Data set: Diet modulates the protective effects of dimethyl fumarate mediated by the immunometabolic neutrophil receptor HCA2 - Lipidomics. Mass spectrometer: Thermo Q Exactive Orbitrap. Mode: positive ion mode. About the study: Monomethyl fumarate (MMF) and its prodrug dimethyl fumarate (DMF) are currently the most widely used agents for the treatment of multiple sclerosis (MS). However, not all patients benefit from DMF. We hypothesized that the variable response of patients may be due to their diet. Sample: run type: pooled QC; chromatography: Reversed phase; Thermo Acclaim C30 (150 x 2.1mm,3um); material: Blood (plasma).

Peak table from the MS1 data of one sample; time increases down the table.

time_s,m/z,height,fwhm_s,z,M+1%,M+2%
1006,1041.644,2.5e6,16,1,53,15
1006,1630.391,2.4e6,11,1,92,52
1006,912.767,2.2e6,19,1,60,-
1006,818.663,1.6e6,19,1,57,18
1006,1109.632,1.6e6,22,1,45,20
1006,853.653,1.4e6,11,-,-,-
1006,1732.411,1.4e6,11,1,115,75
1006,838.183,1.3e6,14,-,-,-
1006,895.639,1.2e6,19,1,54,42
1006,1024.772,1.1e6,14,1,59,-
1006,919.687,1.0e6,17,1,39,-
1006,1245.028,9.8e5,11,2,162,-
1006,1279.022,9.7e5,8,2,144,-
1006,778.608,9.5e5,14,1,34,-
1006,1528.263,9.0e5,11,1,88,-
1006,1720.358,8.2e5,8,-,-,-
1006,1314.015,8.1e5,8,-,-,-
1006,1177.619,7.2e5,20,1,57,26
1006,1055.660,6.8e5,16,1,50,-
1006,987.673,6.8e5,16,1,56,-
1006,963.627,5.5e5,24,1,64,48
1006,1381.506,5.2e5,8,-,-,-
1006,1123.649,4.6e5,23,1,64,-
1006,1347.012,4.4e5,8,2,132,-
1006,840.644,4.4e5,17,1,50,-
1006,1031.613,4.1e5,19,1,61,69
1006,780.550,4.0e5,33,1,40,-
1006,906.172,4.0e5,14,-,-,-
1006,1099.604,3.7e5,22,-,-,-
1006,1245.605,3.7e5,25,-,-,-
1006,990.647,3.4e5,16,1,62,-
1006,597.488,3.3e5,19,1,40,-
1006,1348.512,3.3e5,8,-,-,-
1006,939.661,3.2e5,16,2,111,-
1006,874.748,3.2e5,13,-,-,-
1006,921.716,3.0e5,14,-,-,-
1006,974.156,2.8e5,16,-,-,-
1006,798.694,2.7e5,16,-,-,-
1006,1058.632,2.5e5,16,1,65,-
1006,1449.485,2.4e5,11,-,-,-
1006,1274.007,2.2e5,11,-,-,-
1006,836.614,2.2e5,38,-,-,-
1009,629.547,1.5e6,13,1,35,-
1009,922.659,9.6e5,19,1,60,-
1009,866.659,6.7e5,20,1,62,-
1009,905.714,3.2e5,31,-,-,-
1009,937.607,3.0e5,19,-,-,-
1009,1126.623,2.2e5,19,-,-,-
1011,828.683,4.2e6,22,1,54,14
1011,844.678,3.2e6,25,1,55,18
1011,998.757,9.0e5,9,-,-,-
1011,933.694,5.2e5,19,1,81,-
1011,1191.637,2.4e5,22,1,69,-
1014,917.720,7.1e6,19,1,60,-
1014,1649.373,2.6e6,14,1,91,53
1014,954.786,4.7e5,19,1,66,-
1014,1729.408,3.1e5,8,-,-,-
1014,1718.362,2.8e5,8,1,73,-
1014,1731.420,2.2e5,8,-,-,-
1016,812.699,1.1e7,11,1,50,14
1016,632.634,6.5e6,11,1,48,11
1016,786.638,1.1e6,11,1,54,-
1016,614.623,1.0e6,11,1,45,-
1016,902.665,8.0e5,11,1,60,-
1016,1038.643,3.7e5,11,-,-,-
1016,1106.630,2.4e5,8,1,68,-
1017,891.706,1.3e6,27,1,57,-
1017,865.689,8.0e5,15,1,64,-
1017,753.579,2.7e5,8,1,51,-
1017,1026.785,2.4e5,18,1,60,-
1017,645.621,2.4e5,8,1,45,-
1019,920.312,1.1e7,10,1,90,82
1019,672.628,2.9e6,10,1,48,11
1019,675.554,2.9e6,12,1,44,10
1019,650.645,2.6e6,10,1,48,10
1019,670.610,2.2e6,10,1,48,-
1019,630.619,1.3e6,10,1,40,-
1019,648.630,5.9e5,10,1,44,-
1019,916.675,4.8e5,16,1,47,-
1019,950.759,4.1e5,10,1,60,-
1019,453.394,2.5e5,10,-,-,-
1022,894.696,4.4e6,16,1,60,23
1022,739.586,2.0e6,14,1,49,13
1022,734.631,1.4e6,14,1,48,14
1022,691.531,2.2e5,10,-,-,-
1022,755.560,2.1e5,13,1,71,29
1024,765.603,1.5e6,10,1,47,22
1024,760.647,1.3e6,10,1,50,13
1026,789.602,3.8e6,10,1,54,15
1026,784.648,3.2e6,10,1,53,15
1026,1000.777,1.2e6,10,1,62,23
1026,805.578,6.0e5,10,-,-,-
1026,974.761,2.1e5,10,1,54,-
1028,701.572,3.8e5,12,1,44,-
1028,696.617,2.5e5,21,1,44,-
1030,646.613,3.2e6,10,1,43,9
1030,624.631,2.2e6,10,1,42,10
1030,606.620,6.1e5,10,1,39,-
1030,886.752,3.1e5,39,1,55,-
1032,1054.301,7.3e5,10,1,104,96
